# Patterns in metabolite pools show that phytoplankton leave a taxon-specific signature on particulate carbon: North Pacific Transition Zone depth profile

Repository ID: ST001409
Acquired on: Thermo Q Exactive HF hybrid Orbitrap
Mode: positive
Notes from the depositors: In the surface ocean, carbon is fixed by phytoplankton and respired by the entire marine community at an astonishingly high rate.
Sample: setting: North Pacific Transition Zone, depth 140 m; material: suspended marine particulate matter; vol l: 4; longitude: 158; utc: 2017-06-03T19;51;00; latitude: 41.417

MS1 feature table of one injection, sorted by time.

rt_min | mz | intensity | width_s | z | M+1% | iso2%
14.62 | 824.489 | 6.1e4 | 10 | - | - | -
14.62 | 213.093 | 6.0e4 | 17 | - | - | -
14.62 | 875.944 | 5.4e4 | 6 | 2 | 156 | -
14.62 | 880.986 | 5.1e4 | 11 | - | - | -
14.63 | 95.047 | 1.1e5 | 33 | - | - | -
14.63 | 826.984 | 9.9e4 | 17 | - | - | -
14.63 | 482.001 | 9.6e4 | 16 | - | - | -
14.63 | 261.004 | 9.2e4 | 38 | - | - | -
14.63 | 581.864 | 7.7e4 | 44 | - | - | -
14.63 | 231.994 | 7.5e4 | 11 | - | - | -
14.63 | 464.926 | 7.1e4 | 45 | - | - | -
14.63 | 227.531 | 6.8e4 | 20 | - | - | -
14.63 | 748.822 | 6.3e4 | 15 | - | - | -
14.63 | 335.964 | 5.9e4 | 21 | - | - | -
14.63 | 326.031 | 5.5e4 | 9 | - | - | -
14.63 | 279.019 | 4.7e4 | 5 | - | - | -
14.63 | 514.874 | 3.7e4 | 11 | - | - | -
14.65 | 122.547 | 2.1e5 | 42 | - | - | -
14.65 | 683.830 | 2.0e5 | 29 | - | - | -
14.65 | 711.991 | 2.0e5 | 12 | - | - | -
14.65 | 587.859 | 1.7e5 | 33 | - | - | -
14.65 | 95.546 | 1.3e5 | 52 | - | - | -
14.65 | 710.993 | 1.2e5 | 16 | - | - | -
14.65 | 655.831 | 1.2e5 | 28 | - | - | -
14.65 | 816.850 | 1.0e5 | 29 | - | - | -
14.65 | 704.851 | 9.4e4 | 29 | - | - | -
14.65 | 535.506 | 8.7e4 | 12 | - | - | -
14.65 | 702.953 | 8.0e4 | 16 | - | - | -
14.65 | 482.951 | 6.2e4 | 9 | - | - | -
14.65 | 761.448 | 5.8e4 | 4 | - | - | -
14.65 | 576.976 | 5.4e4 | 9 | - | - | -
14.65 | 874.945 | 5.1e4 | 12 | - | - | -
14.65 | 167.093 | 4.9e4 | 9 | - | - | -
14.65 | 254.962 | 4.6e4 | 7 | - | - | -
14.65 | 252.013 | 4.0e4 | 9 | - | - | -
14.66 | 135.032 | 2.3e5 | 24 | - | - | -
14.66 | 537.892 | 1.9e5 | 32 | 1 | 29 | -
14.66 | 115.060 | 1.5e5 | 19 | - | - | -
14.66 | 94.544 | 1.5e5 | 26 | - | - | -
14.66 | 596.995 | 1.5e5 | 19 | - | - | -
14.66 | 598.892 | 1.3e5 | 26 | - | - | -
14.66 | 374.932 | 1.2e5 | 22 | - | - | -
14.66 | 82.538 | 1.1e5 | 47 | - | - | -
14.66 | 625.840 | 9.8e4 | 29 | - | - | -
14.66 | 232.999 | 7.6e4 | 26 | - | - | -
14.66 | 672.858 | 6.0e4 | 12 | - | - | -
14.66 | 251.985 | 5.2e4 | 64 | - | - | -
14.66 | 569.836 | 5.1e4 | 26 | - | - | -
14.66 | 388.928 | 5.1e4 | 26 | - | - | -
14.66 | 822.790 | 5.0e4 | 25 | - | - | -
14.66 | 280.965 | 4.4e4 | 6 | - | - | -
14.66 | 489.893 | 4.3e4 | 5 | - | - | -
14.68 | 701.857 | 2.0e5 | 30 | - | - | -
14.68 | 817.848 | 1.9e5 | 26 | 1 | 35 | -
14.68 | 321.984 | 1.4e5 | 38 | - | - | -
14.68 | 602.889 | 1.3e5 | 38 | 1 | 58 | 74
14.68 | 707.797 | 8.0e4 | 40 | - | - | -
14.68 | 825.987 | 6.1e4 | 16 | - | - | -
14.68 | 613.856 | 6.0e4 | 27 | - | - | -
14.68 | 85.085 | 5.0e4 | 5 | - | - | -
14.68 | 122.060 | 4.5e4 | 14 | - | - | -
14.68 | 706.801 | 4.0e4 | 10 | - | - | -
14.69 | 444.867 | 9.3e4 | 48 | - | - | -
14.69 | 177.054 | 7.3e4 | 33 | - | - | -
14.69 | 409.931 | 6.1e4 | 12 | - | - | -
14.69 | 701.905 | 5.5e4 | 20 | - | - | -
14.69 | 258.039 | 5.3e4 | 24 | - | - | -
14.69 | 719.880 | 4.5e4 | 13 | - | - | -
14.69 | 163.133 | 4.4e4 | 34 | - | - | -
14.71 | 370.939 | 2.1e5 | 29 | - | - | -
14.71 | 116.001 | 1.9e5 | 29 | - | - | -
14.71 | 115.059 | 1.9e5 | 19 | - | - | -
14.71 | 295.987 | 1.4e5 | 32 | - | - | -
14.71 | 450.896 | 1.2e5 | 13 | - | - | -
14.71 | 570.833 | 9.3e4 | 33 | - | - | -
14.71 | 354.924 | 8.8e4 | 14 | - | - | -
14.71 | 612.860 | 7.4e4 | 29 | - | - | -
14.71 | 129.066 | 4.7e4 | 6 | - | - | -
14.71 | 799.823 | 4.4e4 | 6 | - | - | -
14.71 | 583.861 | 4.2e4 | 6 | - | - | -
14.72 | 568.835 | 1.7e5 | 32 | - | - | -
14.72 | 381.971 | 1.4e5 | 49 | - | - | -
14.72 | 685.827 | 1.3e5 | 26 | - | - | -
14.72 | 563.893 | 1.2e5 | 21 | - | - | -
14.72 | 205.001 | 1.2e5 | 46 | - | - | -
14.72 | 111.039 | 9.6e4 | 36 | - | - | -
14.72 | 597.958 | 8.3e4 | 33 | - | - | -
14.72 | 818.447 | 6.4e4 | 11 | - | - | -
14.72 | 247.166 | 5.5e4 | 16 | - | - | -
14.72 | 244.975 | 4.7e4 | 9 | - | - | -
14.72 | 820.793 | 4.3e4 | 12 | - | - | -
14.72 | 205.998 | 4.1e4 | 13 | - | - | -
14.74 | 510.846 | 1.0e5 | 21 | - | - | -
14.74 | 369.050 | 7.4e4 | 33 | - | - | -
14.74 | 227.535 | 7.3e4 | 49 | - | - | -
14.74 | 832.876 | 5.8e4 | 31 | - | - | -
14.74 | 112.051 | 4.3e4 | 5 | - | - | -
14.74 | 816.897 | 4.2e4 | 13 | - | - | -
14.75 | 220.024 | 1.7e5 | 52 | - | - | -
14.75 | 610.863 | 1.7e5 | 32 | - | - | -
14.75 | 424.895 | 1.2e5 | 37 | - | - | -
14.75 | 826.884 | 1.1e5 | 14 | - | - | -
14.75 | 368.958 | 1.0e5 | 33 | - | - | -
14.75 | 800.820 | 1.0e5 | 20 | - | - | -
14.75 | 205.993 | 7.2e4 | 7 | - | - | -
14.75 | 438.912 | 5.7e4 | 26 | - | - | -
14.75 | 552.922 | 5.5e4 | 25 | - | - | -
14.77 | 703.854 | 8.5e4 | 24 | - | - | -
14.77 | 115.095 | 4.7e4 | 11 | - | - | -
14.77 | 167.061 | 3.5e4 | 4 | - | - | -
14.78 | 235.938 | 7.1e4 | 42 | - | - | -
14.78 | 294.938 | 6.1e4 | 38 | - | - | -
14.78 | 228.069 | 5.6e4 | 8 | - | - | -
14.78 | 158.154 | 4.9e4 | 5 | - | - | -
14.78 | 151.098 | 4.8e4 | 8 | - | - | -
14.78 | 125.020 | 3.6e4 | 8 | - | - | -
14.80 | 74.033 | 5.8e4 | 48 | - | - | -
14.80 | 326.031 | 5.2e4 | 11 | - | - | -
14.80 | 149.082 | 5.1e4 | 11 | - | - | -
14.80 | 279.019 | 4.0e4 | 5 | - | - | -
14.81 | 137.983 | 1.6e5 | 46 | - | - | -
14.81 | 236.985 | 8.9e4 | 39 | - | - | -
14.81 | 487.895 | 8.1e4 | 34 | - | - | -
14.81 | 241.003 | 6.8e4 | 52 | - | - | -
14.81 | 347.984 | 6.0e4 | 29 | - | - | -
14.81 | 629.886 | 5.6e4 | 19 | - | - | -
14.81 | 509.952 | 5.5e4 | 9 | - | - | -
14.81 | 746.825 | 4.9e4 | 21 | - | - | -
14.81 | 116.071 | 3.5e4 | 8 | - | - | -
14.83 | 247.025 | 2.1e5 | 52 | - | - | -
14.83 | 705.799 | 9.2e4 | 34 | - | - | -
14.83 | 227.532 | 7.5e4 | 5 | - | - | -
14.83 | 163.968 | 5.5e4 | 52 | - | - | -
14.83 | 382.972 | 5.0e4 | 12 | - | - | -
14.83 | 84.045 | 4.2e4 | 14 | - | - | -
14.83 | 249.027 | 4.1e4 | 14 | - | - | -
14.84 | 252.964 | 2.0e5 | 36 | - | - | -
14.84 | 223.976 | 1.7e5 | 58 | - | - | -
14.84 | 423.898 | 1.5e5 | 48 | - | - | -
14.84 | 470.883 | 1.4e5 | 38 | - | - | -
14.84 | 280.958 | 1.4e5 | 41 | - | - | -
14.84 | 514.893 | 9.9e4 | 31 | - | - | -
14.84 | 684.831 | 6.8e4 | 26 | - | - | -
14.84 | 656.832 | 5.9e4 | 33 | - | - | -
14.84 | 230.140 | 4.9e4 | 118 | - | - | -
14.84 | 216.085 | 4.6e4 | 21 | - | - | -
14.84 | 121.966 | 4.4e4 | 19 | - | - | -
14.84 | 112.076 | 4.1e4 | 9 | - | - | -
14.84 | 280.965 | 3.7e4 | 15 | - | - | -
14.85 | 320.988 | 1.6e5 | 28 | - | - | -
14.85 | 105.954 | 1.3e5 | 155 | - | - | -
14.85 | 396.901 | 8.4e4 | 32 | - | - | -
14.85 | 123.092 | 5.2e4 | 54 | - | - | -
14.87 | 125.090 | 6.5e4 | 104 | - | - | -
14.87 | 482.966 | 6.2e4 | 27 | - | - | -
14.87 | 706.799 | 5.4e4 | 10 | - | - | -
14.87 | 512.843 | 4.2e4 | 9 | - | - | -
14.87 | 210.087 | 3.6e4 | 8 | - | - | -
14.88 | 557.865 | 6.2e4 | 44 | - | - | -
14.88 | 163.075 | 5.4e4 | 5 | - | - | -
14.88 | 163.133 | 4.6e4 | 17 | - | - | -
14.88 | 95.049 | 4.1e4 | 10 | - | - | -
14.90 | 583.862 | 6.1e4 | 13 | - | - | -
14.90 | 194.887 | 5.2e4 | 11 | - | - | -
14.90 | 165.051 | 5.0e4 | 16 | - | - | -
14.91 | 198.010 | 5.7e4 | 21 | - | - | -
14.91 | 337.022 | 4.9e4 | 9 | - | - | -
14.91 | 116.059 | 4.8e4 | 7 | - | - | -
14.91 | 138.103 | 4.5e4 | 31 | - | - | -
14.93 | 442.868 | 1.2e5 | 56 | - | - | -
14.93 | 400.912 | 7.1e4 | 43 | - | - | -
14.93 | 206.990 | 5.5e4 | 55 | - | - | -
14.93 | 118.035 | 3.8e4 | 9 | - | - | -
14.94 | 279.961 | 1.3e5 | 42 | - | - | -
14.94 | 145.979 | 1.2e5 | 489 | - | - | -
14.94 | 214.099 | 1.1e5 | 56 | - | - | -
14.94 | 247.019 | 7.7e4 | 11 | - | - | -
14.94 | 167.093 | 5.1e4 | 76 | - | - | -
14.94 | 279.019 | 4.8e4 | 12 | - | - | -
14.94 | 205.998 | 4.6e4 | 11 | - | - | -
14.96 | 192.888 | 6.1e4 | 112 | - | - | -
14.96 | 470.866 | 4.5e4 | 11 | - | - | -
14.96 | 277.199 | 4.0e4 | 5 | - | - | -
14.97 | 179.981 | 7.0e4 | 52 | - | - | -
14.97 | 153.077 | 6.8e4 | 17 | - | - | -
14.97 | 327.027 | 5.9e4 | 67 | - | - | -
14.97 | 85.077 | 4.4e4 | 12 | - | - | -
14.99 | 324.846 | 5.9e4 | 60 | - | - | -
14.99 | 207.124 | 5.1e4 | 88 | - | - | -
14.99 | 179.010 | 4.8e4 | 9 | - | - | -
14.99 | 588.860 | 4.6e4 | 11 | - | - | -
14.99 | 420.964 | 4.6e4 | 32 | - | - | -
14.99 | 270.279 | 4.0e4 | 4 | - | - | -
15.00 | 477.905 | 1.2e5 | 48 | - | - | -
15.00 | 379.875 | 7.7e4 | 45 | - | - | -
15.00 | 151.098 | 5.0e4 | 6 | - | - | -
15.00 | 148.097 | 4.6e4 | 9 | - | - | -
15.00 | 127.050 | 4.1e4 | 4 | - | - | -
15.02 | 199.180 | 4.7e4 | 30 | - | - | -
15.02 | 100.040 | 3.9e4 | 15 | - | - | -
